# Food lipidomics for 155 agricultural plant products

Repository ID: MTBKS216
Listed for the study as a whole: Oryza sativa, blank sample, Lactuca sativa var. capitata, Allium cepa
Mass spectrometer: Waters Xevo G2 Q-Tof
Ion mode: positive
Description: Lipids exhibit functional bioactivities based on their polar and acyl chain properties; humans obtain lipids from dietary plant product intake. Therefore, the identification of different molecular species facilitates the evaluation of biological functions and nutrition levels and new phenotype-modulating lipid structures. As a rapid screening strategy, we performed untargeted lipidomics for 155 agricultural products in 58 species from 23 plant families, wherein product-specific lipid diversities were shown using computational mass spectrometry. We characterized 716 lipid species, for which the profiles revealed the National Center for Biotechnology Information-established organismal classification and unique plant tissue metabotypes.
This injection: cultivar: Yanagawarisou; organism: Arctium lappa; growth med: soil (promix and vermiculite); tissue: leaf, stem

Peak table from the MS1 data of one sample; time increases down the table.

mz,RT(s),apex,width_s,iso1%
407.286,112,7.1e2,3,-
615.400,112,6.1e2,5,-
781.479,112,5.7e2,2,-
759.464,112,4.8e2,6,-
170.128,112,3.8e2,3,-
843.487,112,3.8e2,2,-
760.486,112,3.4e2,2,-
856.520,113,7.0e2,4,-
617.403,113,4.0e2,6,-
782.507,113,3.6e2,2,-
614.240,113,3.4e2,2,-
320.200,113,1.3e3,3,-
619.436,113,1.0e3,2,-
984.806,113,4.5e2,2,-
603.439,113,3.2e2,1,-
363.317,113,4.6e2,4,-
561.387,113,4.1e2,5,-
472.364,113,4.1e2,2,-
758.443,113,3.9e2,1,-
520.350,113,3.0e2,3,-
544.380,113,2.9e2,4,-
585.429,113,4.1e2,2,-
1003.613,113,3.1e2,2,-
761.394,113,2.8e2,4,-
539.329,114,3.3e2,6,-
771.504,114,2.9e2,2,-
129.101,114,2.8e2,4,-
838.517,114,1.1e3,3,-
543.369,114,6.4e2,3,-
207.160,114,5.4e2,3,-
803.487,114,5.5e2,2,-
181.125,114,5.3e2,5,-
543.357,114,5.1e2,3,-
702.442,114,4.6e2,5,-
1018.596,114,4.0e2,4,-
609.456,114,3.2e2,2,-
1003.598,114,3.2e2,3,-
363.307,115,4.9e2,3,-
984.593,115,4.2e2,3,-
843.499,115,3.7e2,6,-
836.515,115,5.8e2,5,61
149.029,115,5.1e2,2,-
617.426,115,4.4e2,2,-
839.526,115,3.9e2,3,-
599.417,115,3.2e2,2,-
874.502,115,3.0e2,2,-
375.250,115,6.6e2,2,-
201.169,115,3.3e2,7,-
1002.599,116,7.2e2,4,-
774.502,116,5.6e2,5,-
321.229,116,3.4e2,3,-
690.504,116,2.8e2,8,-
746.401,116,5.5e2,7,-
1001.591,116,3.2e2,1,-
454.296,116,1.3e3,1,23
676.451,116,7.8e2,2,28
856.547,116,5.2e2,2,-
199.169,116,3.2e2,9,-
331.199,116,3.1e2,3,-
996.532,117,2.9e2,5,-
394.281,117,6.7e2,4,-
996.323,117,4.7e2,5,-
838.567,117,3.2e2,6,-
740.466,119,1.3e3,3,-
995.069,119,1.2e3,5,83
428.333,119,3.2e2,2,-
603.438,119,2.8e2,5,-
274.159,120,1.2e3,3,-
994.812,120,5.5e2,5,-
111.092,120,5.2e2,5,-
149.027,120,4.6e2,8,-
584.409,120,5.3e2,4,-
263.242,120,5.1e2,3,-
170.130,120,4.4e2,6,-
321.231,120,3.8e2,5,-
615.403,120,2.8e2,6,-
786.491,121,6.3e2,6,-
346.325,121,5.0e2,4,-
583.414,121,1.1e3,14,-
686.457,121,1.1e3,2,-
183.103,121,1.1e3,4,-
522.348,121,8.5e2,3,-
675.439,122,5.6e2,4,-
309.225,122,3.6e2,3,-
690.497,122,3.7e2,3,-
253.183,123,5.2e2,4,-
840.536,123,3.7e2,3,-
703.418,123,3.5e2,4,59
674.433,123,1.2e3,7,-
617.414,123,5.2e2,6,-
646.433,123,3.5e2,4,-
691.406,124,9.7e2,6,-
161.136,124,5.7e2,5,-
698.450,124,5.2e2,5,-
760.479,124,3.9e2,2,-
693.406,124,3.6e2,2,-
633.412,124,3.5e2,4,-
600.416,124,1.2e3,6,-
321.218,124,3.4e2,2,-
602.421,124,1.3e3,3,43
204.184,124,6.7e2,2,-
610.209,124,6.4e2,2,-
260.217,124,4.0e2,2,-
589.243,124,3.9e2,1,-
319.304,124,3.7e2,2,-
123.118,124,3.4e2,3,-
759.439,124,3.4e2,3,-
190.959,124,8.1e2,11,-
611.210,124,7.7e2,4,-
149.935,124,7.5e2,9,-
755.472,124,3.9e2,3,-
439.338,124,3.0e2,3,-
305.249,125,1.4e3,3,23
788.494,125,8.7e2,2,-
672.282,125,6.6e2,2,-
175.151,125,5.4e2,2,-
522.357,125,5.4e2,2,-
812.500,125,5.1e2,2,-
119.088,125,3.5e2,2,-
135.118,125,3.4e2,3,-
336.328,125,1.2e3,3,-
147.119,125,9.2e2,5,-
754.479,125,8.9e2,2,-
838.545,125,8.2e2,1,-
890.534,125,6.9e2,4,-
621.448,125,4.3e2,3,-
188.965,125,3.4e2,2,-
612.200,125,3.4e2,2,-
894.455,125,3.3e2,3,-
755.497,125,3.3e2,2,-
893.498,125,9.0e2,1,-
149.937,125,6.3e2,2,-
118.086,125,5.0e2,4,-
241.197,125,4.2e2,4,-
646.456,125,4.0e2,3,44
331.286,125,3.9e2,2,-
890.519,125,3.7e2,2,-
744.486,125,3.3e2,7,-
790.517,125,3.3e2,3,-
133.102,125,2.8e2,4,-
337.331,126,4.4e2,2,-
300.289,126,4.2e2,6,-
798.499,126,9.3e2,3,35
585.423,126,5.8e2,3,-
641.443,126,4.0e2,1,-
854.527,126,3.5e2,4,-
747.421,126,3.2e2,5,-
285.222,126,1.4e3,5,-
793.463,126,8.0e2,1,-
242.247,126,4.9e2,3,-
742.471,127,9.6e2,2,-
770.468,127,6.7e2,4,-
321.226,127,3.4e2,4,-
690.501,127,3.4e2,4,-
813.514,127,3.3e2,4,-
798.488,127,8.2e2,2,-
770.479,127,7.2e2,2,-
901.530,127,5.8e2,1,-
585.437,127,4.4e2,7,-
565.390,127,3.1e2,2,-
721.448,127,3.0e2,3,-
375.274,127,8.9e2,2,-
754.464,127,5.4e2,2,-
300.295,127,4.8e2,3,-
857.561,127,4.3e2,8,-
599.396,127,3.6e2,4,-
323.240,128,6.0e2,3,-
149.023,128,5.2e2,4,-
170.128,128,4.4e2,4,-
784.483,128,3.3e2,4,-
900.526,128,1.2e3,4,-
830.517,128,9.6e2,3,39
828.506,128,6.8e2,5,-
839.548,128,6.7e2,5,-
760.470,128,4.4e2,4,-
312.359,128,4.3e2,3,-
615.402,128,4.3e2,3,-
607.429,129,9.7e2,4,-
820.517,129,9.3e2,6,-
512.323,129,6.2e2,3,-
828.492,129,5.9e2,4,-
843.487,129,5.5e2,7,-
629.252,129,4.9e2,4,-
804.511,129,4.3e2,4,-
861.480,129,4.1e2,7,-
527.371,129,3.7e2,4,-
611.456,129,3.7e2,4,-
585.408,129,3.2e2,7,-
384.315,129,1.4e3,4,22
352.320,129,1.3e3,6,-
517.389,129,6.7e2,2,-
773.522,129,4.3e2,5,-
700.474,129,4.1e2,7,-
588.365,130,1.4e3,4,-
843.470,130,1.0e3,6,-
856.555,130,9.7e2,5,-
184.076,130,9.2e2,4,-
658.407,130,5.0e2,5,-
864.548,130,3.6e2,5,-
719.435,130,3.3e2,3,-
